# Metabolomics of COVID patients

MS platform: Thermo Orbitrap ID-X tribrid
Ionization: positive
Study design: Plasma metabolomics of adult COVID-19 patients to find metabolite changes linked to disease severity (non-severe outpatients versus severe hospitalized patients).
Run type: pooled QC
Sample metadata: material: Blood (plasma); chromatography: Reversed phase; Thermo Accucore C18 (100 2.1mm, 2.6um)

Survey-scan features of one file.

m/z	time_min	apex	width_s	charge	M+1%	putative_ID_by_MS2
134.959	11.29	4.2e6	22	-	-
84.960	11.30	2.7e7	7	1	1
266.639	11.32	2.4e6	6	2	21
291.647	11.33	3.6e6	6	2	26
544.340	11.34	6.5e6	6	1	31	LPC 20:4, C28H50NO7P [M+H]+
494.324	11.36	6.8e6	7	1	26
84.960	11.37	2.5e7	4	-	-
101.009	11.37	5.8e6	4	-	-
84.960	11.40	2.3e7	2	-	-
116.986	11.41	1.5e7	14	-	-
279.647	11.44	7.2e6	7	2	25
84.960	11.45	2.3e7	8	-	-
542.322	11.45	3.1e6	6	1	28
520.340	11.46	4.0e7	6	1	28	LPC 18:2, C26H50NO7P [M+H]+
458.801	11.46	2.8e6	7	2	50
359.315	11.49	2.5e7	8	-	-
341.305	11.49	1.5e7	8	1	22
482.324	11.49	2.4e6	7	1	30
381.297	11.50	1.2e8	8	1	23
378.289	11.50	7.6e6	8	1	10
739.605	11.50	3.4e6	7	1	48
557.443	11.50	2.2e6	7	2	64
376.342	11.51	3.9e6	8	1	24
443.268	11.52	9.2e6	11	1	22
360.319	11.52	5.3e6	8	-	-
378.791	11.54	3.6e6	8	-	-
496.340	11.55	2.7e7	6	1	26	LPC 16:0, C24H50NO7P [M+H]+
84.960	11.55	1.7e7	3	-	-
427.290	11.55	2.3e6	10	-	-
84.960	11.58	2.1e7	3	-	-
413.266	11.58	2.4e6	6	1	28
84.960	11.60	2.1e7	3	-	-
84.960	11.62	2.2e7	7	-	-
116.986	11.64	1.5e7	12	-	-
133.035	11.68	4.5e6	13	-	-
134.959	11.68	4.2e6	5	1	3
84.960	11.73	1.8e7	9	-	-
276.633	11.77	2.2e6	10	2	26
496.340	11.78	1.0e8	9	1	27	LPC 16:0, C24H50NO7P [M+H]+
267.647	11.78	2.0e7	10	2	23
518.321	11.78	1.4e7	9	1	25
515.313	11.78	5.9e6	7	2	51
276.652	11.78	4.7e6	9	2	28
507.324	11.78	2.2e6	7	2	71
284.677	11.79	2.2e6	10	2	51
522.355	11.86	1.1e7	8	1	29	LPC 18:1, C26H52NO7P [M+H]+
280.655	11.88	2.8e6	9	2	26
84.960	11.93	1.4e7	2	-	-
134.959	11.96	3.7e6	15	-	-
84.960	11.97	1.5e7	4	-	-
134.959	12.02	4.0e6	4	-	-
134.959	12.14	4.1e6	11	-	-
338.342	12.17	8.8e6	6	1	22
360.324	12.17	3.1e6	6	1	21
119.019	12.20	2.5e6	25	-	-
409.329	12.21	2.3e6	6	1	24
84.960	12.24	1.7e7	18	-	-
116.986	12.29	1.1e7	3	-	-
133.035	12.30	7.4e6	29	1	3
84.960	12.31	1.9e7	4	-	-
101.009	12.31	1.2e7	3	-	-
87.081	12.31	6.1e6	40	-	-
134.959	12.35	4.5e6	8	-	-
119.019	12.35	3.2e6	22	-	-
84.960	12.36	1.8e7	2	-	-
84.960	12.38	1.9e7	3	-	-
133.035	12.40	7.2e6	6	-	-
87.081	12.40	5.7e6	3	-	-
101.009	12.43	1.2e7	3	-	-
84.960	12.44	2.0e7	5	-	-
84.960	12.46	2.1e7	3	-	-
84.960	12.49	2.2e7	3	-	-
101.009	12.51	1.1e7	3	-	-
524.371	12.54	9.0e6	9	1	24	LPC 18:0, C26H54NO7P [M+H]+
281.663	12.54	3.9e6	9	2	26
133.035	12.55	7.5e6	5	-	-
134.959	12.56	4.4e6	14	-	-
84.960	12.58	2.5e7	6	-	-
101.009	12.59	1.2e7	8	-	-
84.960	12.60	2.6e7	3	-	-
133.035	12.60	8.0e6	8	-	-
119.019	12.61	3.1e6	3	1	13
84.960	12.62	2.6e7	3	-	-
70.981	12.64	2.2e6	4	-	-
101.009	12.65	1.2e7	3	1	13
101.009	12.67	1.2e7	3	1	14
101.009	12.70	1.2e7	9	-	-
119.019	12.70	3.1e6	17	-	-
84.960	12.74	3.0e7	7	-	-
133.035	12.74	7.8e6	6	-	-
70.981	12.75	2.3e6	9	-	-
84.960	12.76	3.1e7	2	-	-
116.986	12.76	2.0e7	2	-	-
134.959	12.81	4.4e6	4	-	-
84.960	12.82	3.3e7	3	-	-
101.009	12.82	1.2e7	3	1	13
133.035	12.82	7.4e6	8	-	-
84.960	12.84	3.3e7	3	-	-
101.009	12.85	1.2e7	4	1	14
84.960	12.87	3.2e7	3	-	-
116.986	12.88	2.2e7	9	-	-
116.986	12.93	2.2e7	3	-	-
101.009	12.93	1.2e7	4	1	13
120.979	12.93	2.1e6	127	-	-
84.960	12.94	3.4e7	4	-	-
133.035	12.94	7.7e6	12	-	-
70.981	12.94	2.7e6	6	-	-
84.960	12.98	3.3e7	2	-	-
116.986	12.98	2.3e7	4	1	3
134.959	12.99	4.4e6	9	-	-
84.960	13.00	3.5e7	4	-	-
87.081	13.00	6.3e6	9	-	-
101.009	13.02	1.1e7	7	-	-
119.019	13.03	2.8e6	8	-	-
84.960	13.05	3.4e7	2	-	-
84.960	13.07	3.5e7	3	-	-
116.986	13.07	2.3e7	3	-	-
101.009	13.07	1.1e7	4	1	12
70.981	13.07	2.6e6	6	-	-
134.959	13.08	4.3e6	13	-	-
84.960	13.10	3.6e7	3	-	-
116.986	13.10	2.4e7	8	-	-
101.009	13.10	1.1e7	5	-	-
133.035	13.11	6.8e6	4	-	-
84.960	13.13	3.6e7	4	-	-
116.986	13.19	2.3e7	7	-	-
84.960	13.20	3.5e7	2	1	1
84.960	13.22	3.5e7	6	-	-
84.960	13.24	3.4e7	3	-	-
101.009	13.24	1.1e7	4	-	-
134.959	13.26	4.1e6	11	-	-
84.960	13.28	3.4e7	2	-	-
133.035	13.28	6.7e6	7	-	-
84.960	13.30	3.5e7	2	-	-
87.081	13.30	6.0e6	16	-	-
101.009	13.31	1.1e7	7	1	14
70.981	13.31	2.6e6	7	-	-
84.960	13.32	3.4e7	4	-	-
116.986	13.32	2.3e7	6	-	-
101.009	13.35	1.1e7	3	-	-
87.081	13.35	6.2e6	4	-	-
84.960	13.37	3.3e7	2	-	-
133.035	13.37	6.4e6	4	-	-
189.087	13.40	2.9e6	35	-	-
84.960	13.42	3.5e7	8	-	-
134.959	13.42	3.8e6	6	-	-
70.981	13.42	2.6e6	9	-	-
116.986	13.44	2.4e7	19	-	-
101.009	13.44	1.2e7	3	-	-
133.035	13.44	7.4e6	17	-	-
84.960	13.51	3.2e7	3	-	-
84.960	13.54	3.4e7	3	-	-
84.960	13.57	3.3e7	4	-	-
101.009	13.57	1.1e7	2	-	-
70.981	13.60	2.7e6	4	-	-
101.009	13.63	1.2e7	5	-	-
101.009	13.65	1.1e7	4	-	-
70.981	13.66	2.5e6	4	-	-
84.960	13.67	3.4e7	6	-	-
133.035	13.67	7.5e6	17	-	-
119.019	13.69	2.9e6	15	-	-
101.009	13.72	1.2e7	8	-	-
84.960	13.73	3.2e7	3	-	-
116.986	13.73	2.0e7	3	-	-
84.960	13.75	3.2e7	3	-	-
84.960	13.77	3.2e7	3	-	-
84.960	13.81	3.3e7	3	-	-
84.960	13.83	3.5e7	2	-	-
116.986	13.83	2.1e7	3	-	-
87.081	13.83	6.1e6	3	-	-
189.087	13.83	2.6e6	8	-	-
101.009	13.84	1.2e7	3	-	-
84.960	13.85	3.2e7	2	-	-
84.960	13.89	3.4e7	4	-	-
101.009	13.89	1.2e7	6	-	-
84.960	13.91	3.3e7	3	-	-
189.087	13.91	2.5e6	3	-	-
134.959	13.94	4.1e6	9	-	-
84.960	13.95	3.5e7	4	-	-
101.009	13.95	1.2e7	3	-	-
84.960	13.98	3.6e7	2	-	-
116.986	13.98	2.3e7	11	-	-
70.981	13.98	2.8e6	9	-	-
119.019	13.99	3.0e6	11	-	-
84.960	14.01	3.5e7	3	-	-
237.079	14.01	2.5e6	12	1	7
84.960	14.03	3.5e7	4	-	-
101.009	14.03	1.2e7	6	-	-
134.959	14.03	3.9e6	5	-	-
116.986	14.04	2.2e7	7	-	-
84.960	14.05	3.4e7	3	-	-
101.009	14.05	1.2e7	4	-	-
119.019	14.05	3.0e6	6	-	-
84.960	14.07	3.5e7	6	-	-
116.986	14.07	2.3e7	2	-	-
70.981	14.07	2.5e6	4	-	-
84.960	14.13	1.3e7	3	-	-
87.081	14.16	3.5e6	4	-	-
101.009	14.16	3.0e6	3	-	-
84.960	14.23	1.4e7	4	-	-
